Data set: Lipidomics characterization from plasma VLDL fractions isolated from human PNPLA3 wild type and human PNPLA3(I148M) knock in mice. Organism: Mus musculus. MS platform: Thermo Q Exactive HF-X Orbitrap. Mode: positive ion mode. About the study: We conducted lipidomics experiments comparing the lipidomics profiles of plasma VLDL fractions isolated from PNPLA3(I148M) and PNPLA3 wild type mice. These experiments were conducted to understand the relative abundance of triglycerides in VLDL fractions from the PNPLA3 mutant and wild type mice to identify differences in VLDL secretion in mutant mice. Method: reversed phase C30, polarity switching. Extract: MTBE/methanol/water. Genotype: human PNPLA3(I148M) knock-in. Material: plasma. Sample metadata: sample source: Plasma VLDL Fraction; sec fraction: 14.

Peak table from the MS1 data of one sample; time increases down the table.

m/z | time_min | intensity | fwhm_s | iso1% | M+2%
932.829 | 21.65 | 4.3e5 | 5 | 72 | -
227.187 | 21.65 | 2.9e5 | 34 | - | -
212.139 | 21.65 | 2.1e5 | 26 | - | -
205.075 | 21.65 | 1.8e5 | 38 | - | -
214.180 | 21.65 | 1.8e5 | 47 | - | -
668.617 | 21.65 | 1.8e5 | 13 | - | -
453.325 | 21.65 | 1.6e5 | 17 | - | -
339.178 | 21.65 | 1.4e5 | 17 | - | -
859.763 | 21.67 | 3.1e5 | 10 | - | -
215.175 | 21.67 | 2.7e5 | 141 | - | -
905.758 | 21.67 | 2.4e5 | 4 | - | -
224.778 | 21.67 | 2.3e5 | 28 | - | -
701.583 | 21.67 | 2.2e5 | 5 | - | -
225.706 | 21.67 | 2.2e5 | 10 | - | -
689.693 | 21.67 | 2.1e5 | 34 | - | -
209.165 | 21.67 | 2.0e5 | 10 | - | -
345.188 | 21.67 | 2.0e5 | 52 | - | -
765.720 | 21.67 | 1.9e5 | 78 | - | -
267.157 | 21.67 | 1.8e5 | 22 | - | -
217.120 | 21.67 | 1.8e5 | 29 | - | -
272.155 | 21.68 | 3.8e5 | 86 | - | -
327.178 | 21.68 | 2.2e5 | 41 | - | -
341.230 | 21.68 | 2.1e5 | 11 | - | -
212.698 | 21.68 | 1.9e5 | 4 | - | -
619.597 | 21.68 | 1.7e5 | 14 | - | -
716.632 | 21.68 | 1.6e5 | 10 | - | -
278.269 | 21.68 | 1.5e5 | 6 | - | -
213.098 | 21.70 | 3.5e5 | 69 | - | -
255.075 | 21.70 | 2.5e5 | 89 | - | -
212.692 | 21.70 | 2.0e5 | 4 | - | -
791.689 | 21.70 | 2.0e5 | 7 | - | -
240.108 | 21.70 | 2.0e5 | 17 | - | -
291.254 | 21.70 | 1.5e5 | 7 | - | -
551.504 | 21.71 | 2.1e5 | 5 | - | -
228.146 | 21.71 | 1.4e5 | 20 | - | -
271.176 | 21.73 | 1.9e5 | 41 | - | -
409.372 | 21.73 | 1.3e5 | 8 | - | -
408.332 | 21.74 | 1.8e5 | 5 | - | -
288.130 | 21.74 | 1.6e5 | 31 | - | -
204.124 | 21.76 | 1.9e5 | 21 | - | -
769.693 | 21.76 | 1.5e5 | 14 | - | -
258.156 | 21.76 | 1.3e5 | 11 | - | -
895.809 | 21.77 | 4.2e5 | 5 | - | -
714.620 | 21.77 | 3.0e5 | 5 | - | -
243.157 | 21.77 | 1.8e5 | 34 | - | -
589.603 | 21.77 | 1.7e5 | 13 | - | -
429.318 | 21.77 | 1.5e5 | 4 | - | -
378.321 | 21.79 | 1.5e5 | 7 | - | -
283.187 | 21.79 | 1.3e5 | 6 | - | -
294.939 | 21.80 | 1.6e5 | 22 | - | -
311.183 | 21.80 | 1.5e5 | 11 | - | -
329.157 | 21.80 | 1.5e5 | 11 | - | -
335.219 | 21.80 | 1.4e5 | 24 | - | -
213.087 | 21.82 | 2.0e5 | 59 | - | -
297.167 | 21.82 | 1.6e5 | 14 | - | -
414.270 | 21.82 | 1.6e5 | 24 | - | -
801.495 | 21.82 | 1.5e5 | 15 | - | -
615.488 | 21.82 | 1.3e5 | 6 | - | -
313.162 | 21.83 | 2.2e5 | 118 | - | -
323.183 | 21.83 | 1.6e5 | 12 | - | -
705.591 | 21.85 | 2.4e5 | 83 | - | -
739.704 | 21.85 | 1.7e5 | 61 | - | -
407.335 | 21.85 | 1.5e5 | 29 | - | -
252.181 | 21.85 | 1.4e5 | 4 | - | -
638.628 | 21.85 | 1.2e5 | 9 | - | -
689.643 | 21.85 | 1.2e5 | 13 | - | -
453.398 | 21.86 | 1.7e5 | 26 | - | -
357.152 | 21.86 | 1.6e5 | 31 | - | -
288.253 | 21.86 | 1.5e5 | 19 | - | -
584.474 | 21.86 | 1.5e5 | 14 | - | -
263.187 | 21.86 | 1.4e5 | 7 | - | -
735.638 | 21.88 | 1.6e5 | 6 | - | -
229.105 | 21.88 | 1.5e5 | 5 | - | -
730.659 | 21.88 | 1.4e5 | 4 | - | -
364.306 | 21.88 | 1.3e5 | 7 | - | -
415.303 | 21.89 | 3.9e5 | 48 | - | -
385.293 | 21.89 | 2.3e5 | 87 | - | -
895.773 | 21.89 | 2.0e5 | 3 | - | -
228.146 | 21.89 | 1.5e5 | 8 | - | -
225.207 | 21.89 | 1.2e5 | 9 | - | -
201.123 | 21.90 | 1.3e5 | 7 | - | -
685.436 | 21.92 | 4.0e5 | 64 | 54 | -
978.849 | 21.92 | 2.7e5 | 8 | 73 | -
740.577 | 21.92 | 1.8e5 | 16 | - | -
240.145 | 21.92 | 1.6e5 | 9 | - | -
339.177 | 21.92 | 1.6e5 | 11 | - | -
668.617 | 21.93 | 1.9e5 | 12 | - | -
440.314 | 21.93 | 1.7e5 | 10 | - | -
222.171 | 21.93 | 1.4e5 | 5 | - | -
215.139 | 21.93 | 1.3e5 | 7 | - | -
723.519 | 21.93 | 1.3e5 | 9 | - | -
775.696 | 21.93 | 1.2e5 | 6 | - | -
443.334 | 21.95 | 2.9e5 | 87 | - | -
457.277 | 21.95 | 2.1e5 | 27 | - | -
496.385 | 21.95 | 1.8e5 | 22 | - | -
255.218 | 21.95 | 1.4e5 | 14 | - | -
335.978 | 21.95 | 1.4e5 | 14 | - | -
257.136 | 21.95 | 1.4e5 | 10 | - | -
272.186 | 21.95 | 1.3e5 | 18 | - | -
563.534 | 21.96 | 1.7e5 | 5 | - | -
209.165 | 21.96 | 1.7e5 | 6 | - | -
675.659 | 21.96 | 1.5e5 | 13 | - | -
309.203 | 21.96 | 1.4e5 | 20 | - | -
980.862 | 21.96 | 1.3e5 | 9 | - | -
432.281 | 21.98 | 2.0e5 | 58 | - | -
291.254 | 21.98 | 1.9e5 | 12 | - | -
277.202 | 21.98 | 1.5e5 | 5 | - | -
257.114 | 21.98 | 1.3e5 | 5 | - | -
243.170 | 21.98 | 1.2e5 | 10 | - | -
952.834 | 21.99 | 3.9e5 | 4 | 63 | -
690.619 | 21.99 | 3.7e5 | 5 | 63 | -
409.198 | 21.99 | 2.4e5 | 62 | - | -
477.478 | 21.99 | 1.7e5 | 43 | - | -
207.149 | 21.99 | 1.5e5 | 13 | - | -
251.125 | 21.99 | 1.3e5 | 13 | - | -
258.156 | 22.01 | 1.4e5 | 11 | - | -
261.196 | 22.01 | 1.4e5 | 12 | - | -
935.805 | 22.04 | 3.3e5 | 13 | - | -
286.238 | 22.04 | 1.8e5 | 27 | - | -
343.246 | 22.04 | 1.4e5 | 18 | - | -
295.151 | 22.04 | 1.4e5 | 11 | - | -
341.230 | 22.04 | 1.2e5 | 13 | - | -
761.671 | 22.05 | 2.5e5 | 63 | - | -
337.234 | 22.05 | 1.8e5 | 16 | - | -
240.145 | 22.05 | 1.6e5 | 21 | - | -
549.537 | 22.05 | 1.5e5 | 15 | - | -
249.133 | 22.05 | 1.4e5 | 20 | - | -
266.223 | 22.05 | 1.3e5 | 9 | - | -
213.110 | 22.07 | 3.8e5 | 90 | - | -
886.823 | 22.07 | 2.4e5 | 4 | - | -
658.511 | 22.07 | 2.1e5 | 75 | - | -
252.181 | 22.07 | 1.6e5 | 11 | - | -
791.690 | 22.07 | 1.4e5 | 14 | - | -
522.509 | 22.07 | 1.3e5 | 8 | - | -
751.633 | 22.08 | 2.2e5 | 85 | - | -
331.209 | 22.08 | 1.9e5 | 58 | - | -
278.269 | 22.08 | 1.9e5 | 19 | - | -
453.325 | 22.08 | 1.6e5 | 27 | - | -
205.075 | 22.08 | 1.5e5 | 20 | - | -
218.108 | 22.08 | 1.3e5 | 6 | - | -
961.821 | 22.10 | 2.0e5 | 5 | - | -
942.849 | 22.10 | 1.5e5 | 16 | - | -
392.288 | 22.10 | 1.4e5 | 5 | - | -
264.181 | 22.10 | 1.4e5 | 10 | - | -
382.317 | 22.10 | 1.1e5 | 6 | - | -
746.660 | 22.11 | 2.9e5 | 120 | - | -
409.372 | 22.11 | 1.3e5 | 7 | - | -
350.266 | 22.13 | 4.1e5 | 232 | - | -
283.224 | 22.13 | 3.3e5 | 90 | - | -
785.687 | 22.13 | 3.2e5 | 51 | - | -
936.844 | 22.13 | 3.1e5 | 4 | 92 | -
717.724 | 22.13 | 2.1e5 | 59 | - | -
563.534 | 22.13 | 1.6e5 | 7 | - | -
222.135 | 22.13 | 1.5e5 | 24 | - | -
212.159 | 22.13 | 1.4e5 | 10 | - | -
1001.888 | 22.14 | 2.4e5 | 11 | - | -
311.256 | 22.14 | 2.3e5 | 57 | - | -
542.427 | 22.14 | 2.0e5 | 219 | - | -
372.280 | 22.14 | 1.7e5 | 27 | - | -
701.730 | 22.14 | 1.6e5 | 8 | - | -
207.149 | 22.14 | 1.5e5 | 4 | - | -
279.158 | 22.14 | 1.3e5 | 17 | - | -
745.755 | 22.14 | 1.2e5 | 15 | - | -
668.618 | 22.15 | 1.6e5 | 6 | - | -
325.260 | 22.15 | 1.2e5 | 8 | - | -
725.688 | 22.17 | 2.4e5 | 157 | - | -
287.147 | 22.18 | 2.4e5 | 64 | - | -
425.287 | 22.18 | 2.1e5 | 50 | - | -
210.085 | 22.18 | 1.8e5 | 64 | - | -
982.876 | 22.18 | 1.7e5 | 4 | - | -
969.890 | 22.18 | 1.6e5 | 13 | - | -
335.978 | 22.18 | 1.4e5 | 11 | - | -
815.716 | 22.18 | 1.3e5 | 5 | - | -
518.260 | 22.20 | 1.8e5 | 65 | - | -
440.314 | 22.20 | 1.5e5 | 18 | - | -
267.144 | 22.20 | 1.3e5 | 7 | - | -
857.758 | 22.21 | 3.2e5 | 4 | 63 | 57
378.321 | 22.21 | 1.8e5 | 29 | - | -
217.120 | 22.21 | 1.2e5 | 4 | - | -
252.145 | 22.21 | 1.1e5 | 13 | - | -
923.839 | 22.23 | 2.0e5 | 4 | - | -
341.157 | 22.23 | 2.0e5 | 65 | - | -
229.105 | 22.23 | 1.6e5 | 18 | - | -
224.777 | 22.23 | 1.5e5 | 9 | - | -
252.109 | 22.23 | 1.2e5 | 9 | - | -
257.136 | 22.24 | 1.5e5 | 29 | - | -
310.112 | 22.24 | 1.3e5 | 8 | - | -
323.183 | 22.24 | 1.2e5 | 11 | - | -
239.080 | 22.26 | 2.2e5 | 85 | - | -
801.495 | 22.27 | 1.5e5 | 13 | - | -
293.209 | 22.27 | 1.4e5 | 15 | - | -
392.288 | 22.29 | 1.5e5 | 3 | - | -
339.177 | 22.29 | 1.2e5 | 4 | - | -
235.117 | 22.30 | 1.5e5 | 7 | - | -
918.850 | 22.32 | 4.0e5 | 9 | 77 | -
1007.864 | 22.32 | 3.5e5 | 87 | - | -
390.298 | 22.32 | 2.6e5 | 86 | - | -
645.666 | 22.32 | 2.3e5 | 73 | - | -
740.702 | 22.32 | 1.8e5 | 63 | - | -
466.376 | 22.32 | 1.8e5 | 36 | - | -
288.253 | 22.32 | 1.7e5 | 27 | - | -
453.325 | 22.32 | 1.6e5 | 13 | - | -
798.720 | 22.32 | 1.5e5 | 3 | - | -
275.147 | 22.32 | 1.5e5 | 20 | - | -
1043.030 | 22.32 | 1.3e5 | 8 | - | -
226.155 | 22.32 | 1.2e5 | 5 | - | -
266.173 | 22.33 | 3.3e5 | 85 | - | -
524.368 | 22.33 | 1.8e5 | 40 | - | -
327.178 | 22.33 | 1.7e5 | 19 | - | -
243.157 | 22.33 | 1.7e5 | 27 | - | -
248.112 | 22.33 | 1.5e5 | 14 | - | -
264.181 | 22.33 | 1.4e5 | 13 | - | -
944.865 | 22.34 | 3.4e5 | 10 | 65 | -
769.693 | 22.34 | 1.7e5 | 27 | - | -
263.082 | 22.34 | 1.7e5 | 43 | - | -
240.153 | 22.34 | 1.4e5 | 7 | - | -
309.203 | 22.34 | 1.3e5 | 21 | - | -
393.298 | 22.34 | 1.3e5 | 5 | - | -
360.324 | 22.36 | 1.8e5 | 54 | - | -
297.167 | 22.36 | 1.6e5 | 43 | - | -
911.775 | 22.38 | 2.1e5 | 5 | - | -
745.756 | 22.38 | 1.8e5 | 19 | - | -
227.100 | 22.39 | 4.0e5 | 115 | - | -
265.127 | 22.39 | 2.5e5 | 60 | - | -
444.324 | 22.39 | 2.3e5 | 61 | - | -
341.230 | 22.39 | 1.9e5 | 14 | - | -
1099.093 | 22.39 | 1.8e5 | 24 | - | -
258.156 | 22.39 | 1.7e5 | 6 | - | -
245.161 | 22.39 | 1.7e5 | 35 | - | -
329.157 | 22.39 | 1.6e5 | 20 | - | -
288.130 | 22.39 | 1.5e5 | 5 | - | -
759.674 | 22.41 | 3.6e5 | 101 | - | -
240.108 | 22.41 | 1.4e5 | 16 | - | -
937.006 | 22.41 | 1.2e5 | 11 | - | -
261.242 | 22.42 | 2.0e5 | 67 | - | -
311.183 | 22.42 | 1.4e5 | 11 | - | -
309.154 | 22.42 | 1.4e5 | 15 | - | -
810.792 | 22.43 | 2.3e5 | 5 | - | -
744.675 | 22.43 | 2.1e5 | 57 | - | -
381.340 | 22.43 | 1.7e5 | 8 | - | -
275.147 | 22.43 | 1.5e5 | 8 | - | -
263.112 | 22.43 | 1.5e5 | 15 | - | -
409.372 | 22.43 | 1.5e5 | 16 | - | -
701.730 | 22.43 | 1.3e5 | 11 | - | -
770.689 | 22.45 | 2.9e5 | 88 | - | -
867.779 | 22.45 | 1.9e5 | 5 | - | -
1003.902 | 22.45 | 1.8e5 | 5 | - | -
249.156 | 22.45 | 1.7e5 | 57 | - | -
267.279 | 22.45 | 1.5e5 | 9 | - | -
238.116 | 22.45 | 1.4e5 | 9 | - | -
801.495 | 22.45 | 1.4e5 | 9 | - | -
757.694 | 22.45 | 1.3e5 | 13 | - | -
798.721 | 22.45 | 1.3e5 | 5 | - | -
293.172 | 22.45 | 1.3e5 | 12 | - | -
440.385 | 22.45 | 1.3e5 | 11 | - | -
396.356 | 22.45 | 1.3e5 | 11 | - | -
207.085 | 22.47 | 3.4e5 | 95 | - | -
726.611 | 22.47 | 2.6e5 | 84 | - | -
937.820 | 22.47 | 2.1e5 | 4 | - | -
343.246 | 22.47 | 1.6e5 | 19 | - | -
453.398 | 22.47 | 1.6e5 | 34 | - | -
255.218 | 22.47 | 1.5e5 | 18 | - | -
730.660 | 22.47 | 1.5e5 | 10 | - | -
341.266 | 22.48 | 3.9e5 | 87 | - | -
308.243 | 22.48 | 2.5e5 | 88 | - | -
787.688 | 22.48 | 1.8e5 | 41 | - | -
969.890 | 22.48 | 1.8e5 | 9 | - | -
222.171 | 22.48 | 1.5e5 | 14 | - | -
240.145 | 22.48 | 1.4e5 | 11 | - | -
264.181 | 22.48 | 1.3e5 | 13 | - | -
549.482 | 22.48 | 1.3e5 | 8 | - | -
341.194 | 22.48 | 1.3e5 | 7 | - | -
547.289 | 22.49 | 1.7e5 | 30 | - | -
252.109 | 22.49 | 1.4e5 | 10 | - | -
213.171 | 22.49 | 1.2e5 | 9 | - | -
329.194 | 22.51 | 2.0e5 | 62 | - | -
295.213 | 22.51 | 1.9e5 | 83 | - | -
964.867 | 22.52 | 2.5e5 | 6 | 82 | -
365.192 | 22.52 | 1.7e5 | 50 | - | -
414.270 | 22.52 | 1.5e5 | 4 | - | -
977.886 | 22.52 | 1.5e5 | 4 | - | -
288.130 | 22.52 | 1.4e5 | 8 | - | -
339.178 | 22.52 | 1.3e5 | 17 | - | -
211.144 | 22.52 | 1.2e5 | 10 | - | -
295.151 | 22.52 | 1.2e5 | 8 | - | -
205.075 | 22.52 | 1.2e5 | 4 | - | -
911.806 | 22.54 | 2.3e5 | 4 | - | -
270.142 | 22.54 | 2.0e5 | 84 | - | -
432.238 | 22.54 | 1.9e5 | 57 | - | -
956.866 | 22.54 | 1.7e5 | 4 | - | -
353.324 | 22.54 | 1.4e5 | 7 | - | -
271.177 | 22.54 | 1.4e5 | 20 | - | -
220.106 | 22.55 | 2.0e5 | 60 | - | -
563.534 | 22.55 | 1.7e5 | 9 | - | -
447.345 | 22.55 | 1.6e5 | 7 | - | -
443.183 | 22.57 | 4.1e5 | 64 | - | -
381.150 | 22.57 | 2.9e5 | 226 | - | -
406.293 | 22.57 | 2.1e5 | 62 | - | -
248.112 | 22.57 | 1.7e5 | 12 | - | -
323.183 | 22.57 | 1.6e5 | 8 | - | -
329.157 | 22.57 | 1.6e5 | 13 | - | -
229.105 | 22.57 | 1.6e5 | 23 | - | -
311.208 | 22.57 | 1.6e5 | 6 | - | -
272.186 | 22.57 | 1.2e5 | 9 | - | -
337.234 | 22.58 | 1.5e5 | 28 | - | -
673.697 | 22.60 | 2.0e5 | 85 | - | -
372.280 | 22.60 | 2.0e5 | 21 | - | -
1021.099 | 22.60 | 1.9e5 | 15 | - | -
301.126 | 22.60 | 1.8e5 | 65 | - | -
255.218 | 22.60 | 1.5e5 | 13 | - | -
421.365 | 22.60 | 1.5e5 | 18 | - | -
993.068 | 22.60 | 1.5e5 | 7 | - | -
552.244 | 22.60 | 1.2e5 | 6 | - | -
281.234 | 22.60 | 1.1e5 | 10 | - | -
938.854 | 22.61 | 4.3e5 | 5 | 83 | 43
680.579 | 22.61 | 3.4e5 | 85 | - | -
437.194 | 22.61 | 2.9e5 | 65 | - | -
766.718 | 22.61 | 2.9e5 | 32 | - | -
341.112 | 22.61 | 2.4e5 | 236 | - | -
356.285 | 22.61 | 2.0e5 | 61 | - | -
210.099 | 22.61 | 1.8e5 | 28 | - | -
969.890 | 22.61 | 1.7e5 | 7 | - | -
341.230 | 22.61 | 1.6e5 | 7 | - | -
283.187 | 22.61 | 1.5e5 | 6 | - | -
204.124 | 22.61 | 1.5e5 | 10 | - | -
325.260 | 22.61 | 1.4e5 | 12 | - | -
524.368 | 22.61 | 1.4e5 | 11 | - | -
339.251 | 22.61 | 1.2e5 | 8 | - | -
814.715 | 22.63 | 2.5e5 | 85 | - | -
787.690 | 22.63 | 2.0e5 | 9 | - | -
496.385 | 22.63 | 1.7e5 | 45 | - | -
267.144 | 22.63 | 1.5e5 | 8 | - | -
757.693 | 22.63 | 1.4e5 | 5 | - | -
689.644 | 22.63 | 1.3e5 | 6 | - | -
240.153 | 22.63 | 1.2e5 | 8 | - | -
231.120 | 22.64 | 2.4e5 | 84 | - | -
325.198 | 22.64 | 1.8e5 | 22 | - | -
1127.124 | 22.64 | 1.7e5 | 11 | - | -
215.139 | 22.64 | 1.6e5 | 22 | - | -
859.761 | 22.64 | 1.5e5 | 9 | - | -
263.112 | 22.64 | 1.4e5 | 8 | - | -
225.207 | 22.64 | 1.3e5 | 15 | - | -
357.152 | 22.66 | 1.2e5 | 7 | - | -
573.901 | 22.67 | 1.7e5 | 5 | - | -
769.694 | 22.67 | 1.4e5 | 6 | - | -
946.880 | 22.67 | 1.4e5 | 6 | - | -
735.638 | 22.67 | 1.3e5 | 11 | - | -
233.201 | 22.67 | 1.2e5 | 7 | - | -
354.285 | 22.67 | 1.1e5 | 7 | - | -
221.101 | 22.69 | 2.1e5 | 60 | - | -
202.144 | 22.69 | 2.1e5 | 50 | - | -
457.277 | 22.69 | 1.9e5 | 27 | - | -
965.037 | 22.69 | 1.5e5 | 11 | - | -
251.125 | 22.69 | 1.3e5 | 17 | - | -
440.314 | 22.70 | 1.6e5 | 12 | - | -
280.258 | 22.70 | 1.4e5 | 7 | - | -
815.717 | 22.70 | 1.4e5 | 15 | - | -
740.578 | 22.72 | 1.9e5 | 32 | - | -
304.121 | 22.72 | 1.7e5 | 20 | - | -
407.335 | 22.72 | 1.7e5 | 33 | - | -
224.150 | 22.72 | 1.6e5 | 7 | - | -
891.858 | 22.73 | 3.0e5 | 7 | - | -
341.193 | 22.73 | 1.4e5 | 9 | - | -
294.228 | 22.74 | 1.5e5 | 4 | - | -
276.157 | 22.74 | 1.4e5 | 10 | - | -
265.091 | 22.76 | 3.7e5 | 239 | - | -
920.865 | 22.76 | 3.7e5 | 6 | - | -
665.599 | 22.76 | 3.6e5 | 25 | - | -
335.978 | 22.76 | 2.0e5 | 14 | - | -
261.196 | 22.76 | 2.0e5 | 122 | - | -
214.217 | 22.76 | 1.7e5 | 11 | - | -
591.566 | 22.76 | 1.7e5 | 12 | - | -
294.155 | 22.77 | 2.8e5 | 11 | - | -
549.538 | 22.77 | 2.5e5 | 64 | - | -
283.187 | 22.77 | 2.5e5 | 18 | - | -
452.358 | 22.77 | 2.2e5 | 100 | - | -
561.572 | 22.77 | 1.8e5 | 7 | - | -
499.404 | 22.77 | 1.7e5 | 18 | - | -
222.171 | 22.77 | 1.7e5 | 13 | - | -
337.160 | 22.77 | 1.6e5 | 14 | - | -
225.196 | 22.77 | 1.6e5 | 8 | - | -
339.250 | 22.77 | 1.4e5 | 8 | - | -
272.186 | 22.77 | 1.3e5 | 19 | - | -
493.474 | 22.79 | 4.2e5 | 30 | - | -
271.227 | 22.79 | 4.2e5 | 18 | - | -
968.884 | 22.79 | 4.0e5 | 11 | - | -
336.326 | 22.79 | 3.9e5 | 100 | - | -
354.337 | 22.79 | 3.7e5 | 13 | - | -
419.316 | 22.79 | 3.7e5 | 9 | - | -
995.986 | 22.79 | 3.6e5 | 4 | - | -
338.217 | 22.79 | 3.5e5 | 10 | - | -
319.284 | 22.79 | 3.4e5 | 11 | - | -
713.656 | 22.79 | 3.3e5 | 14 | 63 | -
306.300 | 22.79 | 3.1e5 | 6 | - | -
964.911 | 22.79 | 2.9e5 | 30 | - | -
219.086 | 22.79 | 2.9e5 | 25 | - | -
425.366 | 22.79 | 2.8e5 | 243 | - | -
509.475 | 22.79 | 2.8e5 | 13 | - | -
420.332 | 22.79 | 2.6e5 | 17 | - | -
327.301 | 22.79 | 2.5e5 | 21 | - | -
